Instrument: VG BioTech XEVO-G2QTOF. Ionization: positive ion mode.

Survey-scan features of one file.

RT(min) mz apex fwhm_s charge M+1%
0.86 310.812 1.1e3 1 - -
0.86 557.114 6.4e2 1 - -
0.86 181.072 9.1e2 2 - -
0.86 186.017 7.3e2 1 - -
0.86 335.074 9.9e2 2 - -
0.87 109.028 1.1e3 2 - -
0.87 116.034 6.2e2 1 - -
0.87 131.053 6.0e2 3 - -
0.87 134.045 1.7e3 3 - -
0.87 81.034 5.9e2 2 - -
0.87 102.055 1.5e3 2 - -
0.87 258.110 5.9e2 1 - -
0.88 120.066 1.5e3 2 - -
0.88 84.044 9.3e2 2 - -
0.88 212.842 7.0e2 1 - -
0.88 169.050 6.8e2 3 - -
0.88 184.061 7.1e2 1 - -
0.89 162.112 9.3e2 2 - -
0.89 98.984 1.8e3 5 - -
0.89 149.064 7.2e2 3 - -
0.89 357.025 6.2e2 3 - -
0.90 285.013 6.4e2 2 - -
0.91 455.114 1.6e3 1 - -
0.91 139.058 1.8e3 2 - -
0.91 247.058 1.7e3 3 - -
0.91 249.037 9.6e2 1 - -
0.91 455.118 1.6e3 2 - -
0.91 646.263 5.8e2 1 1 29
0.92 217.081 9.3e2 1 - -
0.92 117.054 1.4e3 2 - -
0.92 325.073 6.7e2 1 - -
0.92 173.020 7.5e2 2 - -
0.92 307.044 6.0e2 1 - -
0.92 160.097 1.4e3 2 - -
0.92 157.049 6.0e2 2 - -
0.92 105.055 8.3e2 2 - -
0.92 135.065 5.8e2 2 - -
0.92 217.083 1.4e3 2 - -
0.93 193.071 9.3e2 3 - -
0.93 203.050 7.5e2 2 - -
0.93 263.016 5.6e2 1 - -
0.93 315.130 6.1e2 1 - -
0.93 441.104 7.8e2 2 - -
0.93 231.170 6.5e2 2 - -
0.93 295.101 8.6e2 0 - -
0.93 97.028 1.6e3 3 - -
0.93 279.048 1.1e3 1 - -
0.93 544.140 5.4e2 1 - -
0.94 99.044 1.1e3 3 - -
0.94 123.066 8.8e2 2 - -
0.94 133.050 5.6e2 4 - -
0.94 783.228 5.5e2 1 - -
0.94 490.180 7.4e2 2 - -
0.94 224.114 6.6e2 1 - -
0.94 645.166 1.5e3 4 - -
0.94 183.087 7.4e2 1 - -
0.94 368.157 1.2e3 2 - -
0.94 109.029 1.1e3 3 - -
0.94 186.075 1.0e3 3 - -
0.94 343.126 9.0e2 1 - -
0.94 226.070 6.6e2 1 - -
0.94 396.034 6.3e2 3 - -
0.94 272.114 1.7e3 2 1 29
0.94 150.078 1.0e3 3 - -
0.94 115.039 8.7e2 3 - -
0.94 259.082 8.0e2 1 - -
0.94 398.168 6.6e2 2 1 31
0.94 424.144 5.7e2 1 - -
0.94 166.081 5.7e2 1 - -
0.95 174.113 1.1e3 3 - -
0.95 287.082 1.0e3 1 - -
0.95 225.017 7.9e2 2 - -
0.95 295.104 1.2e3 3 - -
0.95 466.195 9.6e2 2 - -
0.95 226.073 7.7e2 1 - -
0.95 70.065 7.6e2 3 - -
0.95 199.064 7.4e2 2 - -
0.95 69.034 8.0e2 3 - -
0.95 285.119 7.1e2 1 - -
0.95 394.137 6.0e2 2 - -
0.95 194.139 1.0e3 3 - -
0.95 426.158 9.4e2 1 1 32
0.95 256.082 7.7e2 1 - -
0.95 352.137 5.9e2 1 - -
0.95 202.107 5.5e2 2 - -
0.95 215.140 1.3e3 2 1 16
0.95 289.089 9.0e2 2 1 19
0.95 442.157 9.0e2 2 - -
0.95 259.084 8.8e2 2 - -
0.95 154.086 8.3e2 2 - -
0.95 382.172 8.0e2 1 - -
0.96 82.029 1.6e3 2 - -
0.96 166.085 9.8e2 2 - -
0.96 129.054 9.5e2 2 - -
0.96 236.148 9.3e2 2 - -
0.96 163.060 1.5e3 4 - -
0.96 396.149 1.1e3 2 - -
0.96 181.053 6.2e2 2 - -
0.96 130.123 5.7e2 4 - -
0.96 308.133 5.6e2 1 - -
0.96 167.092 5.5e2 1 - -
0.96 100.039 1.4e3 3 - -
0.96 241.075 1.2e3 3 - -
0.96 279.049 1.1e3 2 - -
0.96 523.180 7.9e2 3 1 22
0.96 152.057 5.8e2 2 - -
0.96 344.131 5.7e2 3 - -
0.96 241.072 1.1e3 2 - -
0.96 101.060 9.2e2 3 - -
0.96 343.120 8.8e2 3 - -
0.96 460.201 7.1e2 1 - -
0.96 224.113 6.9e2 1 - -
0.96 102.055 5.9e2 3 - -
0.96 160.108 8.8e2 3 - -
0.96 345.126 6.2e2 1 - -
0.97 307.097 1.9e3 2 - -
0.97 353.076 6.6e2 1 - -
0.97 352.159 5.8e2 2 - -
0.97 352.074 5.5e2 2 - -
0.97 543.127 1.1e3 1 1 22
0.97 174.077 7.0e2 3 - -
0.97 232.155 7.0e2 3 - -
0.97 382.179 5.6e2 1 - -
0.97 367.095 5.5e2 2 - -
0.97 275.993 5.7e2 4 - -
0.97 383.073 1.6e3 1 - -
0.97 117.055 5.4e2 1 - -
0.98 241.155 1.3e3 3 - -
0.98 272.116 9.1e2 1 - -
0.98 337.091 1.4e3 3 - -
0.98 352.141 6.7e2 2 - -
0.98 118.086 1.5e3 3 - -
0.98 171.066 7.5e2 2 - -
0.99 241.071 8.4e2 1 - -
0.99 174.076 5.8e2 1 - -
1.00 332.131 7.2e2 2 - -
1.00 323.081 5.7e2 1 - -
1.01 198.150 9.9e2 3 - -
1.01 381.208 9.3e2 2 - -
1.01 307.101 6.0e2 0 - -
1.01 206.101 9.3e2 1 - -
1.01 463.064 6.6e2 3 - -
1.02 198.146 7.0e2 1 - -
1.03 337.096 5.6e2 1 - -
1.03 325.112 5.9e2 1 - -
1.08 131.033 5.7e2 5 - -
1.09 160.060 8.8e2 5 - -
1.09 175.024 6.5e2 4 - -
1.13 143.128 6.0e2 1 - -
1.13 381.086 6.5e2 1 - -
1.14 146.082 5.8e2 4 - -
1.17 381.079 5.6e2 2 - -
1.20 118.086 8.5e2 2 - -
1.22 124.039 7.1e2 2 - -
1.24 256.080 5.8e2 2 - -
1.27 144.102 7.8e2 2 1 17
1.29 70.065 6.8e2 2 - -
1.29 166.089 6.3e2 1 - -
1.30 307.095 1.3e3 1 - -
1.30 166.085 8.8e2 2 - -
1.33 262.093 1.5e3 2 - -
1.33 335.073 9.6e2 4 - -
1.34 82.029 8.3e2 5 - -
1.34 262.090 1.6e3 1 - -
1.35 262.092 1.9e3 2 - -
1.35 523.175 6.6e2 2 - -
1.37 100.039 6.4e2 3 - -
1.37 226.070 6.1e2 2 - -
1.39 229.157 8.1e2 1 - -
1.39 335.069 5.9e2 3 - -
1.42 244.086 6.3e2 1 - -
1.42 229.154 1.7e3 3 1 15
1.44 84.044 1.0e3 5 - -
1.44 162.075 5.8e2 1 - -
1.44 246.097 1.6e3 5 - -
1.45 264.108 1.2e3 5 - -
1.48 241.155 6.1e2 1 - -
1.55 246.098 6.8e2 6 - -
1.59 141.958 1.2e3 14 - -
1.61 188.092 1.8e3 11 1 10
1.61 130.966 6.6e2 6 - -
1.62 160.108 9.2e2 4 - -
1.63 141.960 8.5e2 1 - -
1.64 241.154 7.1e2 1 - -
1.65 140.107 6.2e2 3 - -
1.66 229.157 6.7e2 2 1 17
1.67 241.157 5.5e2 1 - -
1.68 158.002 5.9e2 2 - -
1.70 141.958 1.2e3 6 - -
1.72 241.157 8.3e2 2 - -
1.74 292.027 5.9e2 1 - -
1.74 198.146 6.4e2 1 - -
1.75 333.139 5.5e2 1 - -
1.75 292.024 6.0e2 0 - -
1.76 376.195 8.0e2 1 - -
1.76 292.022 6.1e2 1 - -
1.77 176.093 6.1e2 1 - -
1.77 145.049 5.8e2 2 - -
1.77 182.082 5.5e2 1 - -
1.77 182.080 7.7e2 3 - -
1.78 522.219 5.9e2 3 - -
1.78 376.197 7.2e2 3 - -
1.78 420.230 7.3e2 1 - -
1.79 176.090 1.1e3 5 - -
1.79 332.128 6.7e2 1 - -
1.79 418.210 7.2e2 1 - -
1.79 203.081 5.9e2 3 - -
1.80 222.097 7.0e2 1 - -
1.80 406.207 1.2e3 2 1 23
1.81 420.222 1.8e3 3 1 25
1.81 170.044 9.6e2 5 - -
1.81 130.086 6.0e2 3 - -
1.81 328.129 5.6e2 1 - -
1.82 418.207 9.4e2 3 - -
1.82 352.136 8.0e2 1 - -
1.82 139.094 1.8e3 4 - -
1.82 166.072 1.6e3 4 - -
1.82 415.206 1.0e3 2 - -
1.82 388.199 5.8e2 1 - -
1.83 632.254 8.3e2 2 - -
1.83 328.123 6.0e2 2 - -
1.83 273.182 6.4e2 1 - -
1.83 123.070 8.2e2 1 - -
1.84 93.070 6.6e2 3 - -
1.84 174.122 5.8e2 2 - -
1.84 388.195 8.1e2 2 - -
1.84 415.208 1.2e3 3 - -
1.85 352.139 1.7e3 5 - -
1.87 206.101 6.1e2 2 - -
1.87 146.059 5.5e2 2 - -
1.87 237.088 1.3e3 3 - -
1.87 206.103 6.1e2 3 - -
1.88 86.096 7.3e2 3 - -
1.88 188.128 6.6e2 3 1 24
1.90 158.961 1.6e3 13 - -
1.90 130.965 6.8e2 2 - -
1.91 197.082 9.1e2 1 - -
1.91 152.057 5.8e2 2 - -
1.92 201.167 8.2e2 3 - -
1.92 259.075 7.0e2 2 - -
1.92 141.958 6.0e2 8 - -
1.93 202.180 1.1e3 3 1 13
1.93 305.170 7.5e2 2 - -
1.93 130.966 7.2e2 8 - -
1.93 256.154 1.5e3 6 - -
1.94 139.038 6.8e2 2 - -
1.94 186.956 6.2e2 3 - -
1.94 199.152 5.9e2 3 - -
1.96 178.085 1.0e3 2 - -
1.97 355.107 8.2e2 1 - -
1.97 325.139 7.7e2 2 - -
1.98 198.076 6.0e2 2 - -
1.98 183.065 1.0e3 4 - -
1.99 197.080 1.7e3 3 - -
1.99 165.054 5.8e2 2 - -
1.99 198.079 7.4e2 2 - -
2.00 544.237 7.1e2 1 - -
2.00 211.060 1.1e3 4 - -
2.00 193.070 7.7e2 3 - -
2.01 158.058 5.7e2 1 - -
2.01 302.086 9.4e2 5 - -
2.01 544.244 6.5e2 0 - -
2.02 176.090 6.4e2 3 - -
2.03 230.101 8.9e2 3 1 10
2.03 259.073 6.8e2 2 - -
2.03 544.237 6.8e2 1 - -
2.03 353.140 6.1e2 1 - -
2.03 352.138 9.2e2 2 - -
2.03 163.086 5.9e2 1 - -
2.04 230.103 7.6e2 1 - -
2.05 181.048 7.6e2 2 - -
2.05 119.048 6.0e2 3 - -
2.05 153.080 7.9e2 4 - -
2.05 127.038 7.5e2 2 - -
2.05 353.134 8.3e2 2 - -
2.05 258.169 5.5e2 2 - -
2.05 318.040 6.1e2 4 - -
2.05 480.243 1.4e3 3 1 26
2.06 230.107 6.2e2 1 - -
2.06 303.084 1.3e3 5 - -
2.06 127.040 7.3e2 1 - -
2.06 163.060 8.3e2 1 - -
2.07 433.233 6.0e2 2 - -
2.07 145.049 1.0e3 3 - -
2.07 384.141 8.3e2 1 - -
2.07 233.982 6.7e2 5 - -
2.07 384.155 7.9e2 1 - -
2.07 423.142 6.7e2 3 - -
2.07 209.091 1.5e3 4 - -
2.08 229.107 9.7e2 3 - -
2.08 433.224 7.6e2 3 - -
2.08 319.047 6.1e2 3 - -
2.09 181.049 1.5e3 5 - -
2.13 130.966 6.8e2 7 - -
2.13 190.050 1.6e3 4 - -
2.14 138.091 1.3e3 2 - -
2.14 301.148 1.2e3 3 - -
2.15 345.144 1.1e3 2 1 32
2.15 141.958 5.6e2 1 - -
2.15 127.070 1.7e3 4 - -
2.15 144.101 6.7e2 3 - -
2.15 150.072 6.5e2 3 - -
2.16 328.200 8.3e2 2 - -
2.16 328.189 7.7e2 2 - -
2.16 532.205 1.9e3 3 1 21
2.16 190.106 1.0e3 1 - -
2.16 138.091 7.1e2 2 - -
2.17 321.095 1.5e3 3 - -
2.18 139.039 9.4e2 3 - -
2.18 193.071 1.4e3 4 - -
2.18 345.146 9.1e2 2 - -
2.19 328.196 1.4e3 2 1 13
2.19 458.155 7.1e2 1 - -
2.19 225.084 6.0e2 1 - -
2.19 321.092 1.1e3 1 - -
2.20 400.148 6.2e2 2 - -
2.20 532.211 9.4e2 1 - -
2.21 130.966 8.0e2 1 - -
2.21 368.105 7.0e2 2 - -
2.21 225.087 1.2e3 3 - -
2.21 400.144 6.4e2 2 - -
2.21 387.138 5.5e2 2 - -
2.22 368.100 8.2e2 3 - -
2.22 190.143 8.5e2 3 - -
2.22 373.196 7.4e2 1 - -
2.23 371.141 7.7e2 1 - -
2.23 234.112 5.8e2 2 - -
2.24 147.044 5.9e2 2 - -
2.24 746.172 6.7e2 3 - -
2.25 458.156 5.6e2 2 - -
2.25 311.112 1.6e3 4 - -
2.25 191.069 7.3e2 2 - -
2.25 153.054 5.9e2 4 - -
2.25 382.034 8.8e2 4 - -
2.25 145.049 8.7e2 3 - -
2.25 297.112 8.0e2 3 - -
2.25 163.076 7.1e2 3 1 20
2.25 135.043 1.5e3 4 1 12
2.25 289.091 6.5e2 1 - -
2.26 149.059 1.3e3 5 - -
2.27 297.113 6.3e2 2 - -
2.27 192.065 8.1e2 3 - -
2.27 289.088 6.9e2 1 - -
2.27 127.038 1.5e3 3 1 7
2.27 512.212 1.2e3 1 - -
2.28 530.189 7.9e2 3 - -
2.28 209.091 1.3e3 2 - -
2.28 362.144 5.7e2 3 - -
2.28 158.070 9.6e2 3 - -
2.28 337.140 5.5e2 3 - -
2.29 167.088 9.1e2 2 - -
2.29 311.114 6.4e2 1 - -
2.30 135.067 1.4e3 4 - -
2.30 542.222 1.7e3 2 - -
2.30 183.063 5.9e2 1 - -
2.30 341.122 8.5e2 2 - -
2.32 412.044 7.8e2 4 - -
2.32 188.037 7.6e2 3 - -
2.32 181.085 1.6e3 3 - -
2.32 193.085 5.7e2 1 - -
2.32 359.134 7.7e2 2 - -
2.32 422.202 1.2e3 2 - -
2.32 394.173 8.5e2 1 - -
2.33 807.199 7.4e2 2 - -
2.33 367.153 6.2e2 2 - -
2.33 158.069 5.6e2 2 - -
2.34 357.133 7.9e2 2 1 40
2.34 158.073 5.7e2 1 - -
2.34 394.168 7.3e2 0 - -
2.34 221.081 6.4e2 2 - -
2.34 806.197 6.8e2 1 - -
2.34 183.065 1.2e3 5 - -
2.34 210.112 1.5e3 2 - -
2.34 227.100 6.0e2 1 - -
2.34 416.102 5.9e2 2 - -
2.35 339.153 5.7e2 1 1 28
2.35 182.081 1.6e3 3 - -
2.35 195.123 9.5e2 1 - -
2.35 109.065 7.2e2 2 - -
2.35 394.172 7.1e2 1 - -
2.35 337.140 6.3e2 3 - -
2.35 164.069 6.0e2 1 - -
2.35 256.155 1.1e3 4 - -
2.36 227.103 6.4e2 1 - -
2.36 250.191 8.2e2 9 - -
2.36 376.141 5.9e2 1 - -
2.36 422.196 6.0e2 1 - -
2.37 356.153 7.2e2 2 - -
2.37 210.114 6.1e2 1 - -
2.37 164.071 5.7e2 3 - -
2.37 278.607 1.9e3 5 - -
2.38 279.109 6.4e2 3 - -
2.38 415.097 6.5e2 1 - -
2.38 385.114 5.4e2 3 - -
2.38 320.172 9.6e2 2 - -
2.38 183.067 6.7e2 1 - -
2.38 186.956 5.5e2 4 - -
2.39 384.115 1.1e3 2 - -
2.39 158.117 1.3e3 3 - -
2.40 113.060 6.6e2 2 - -
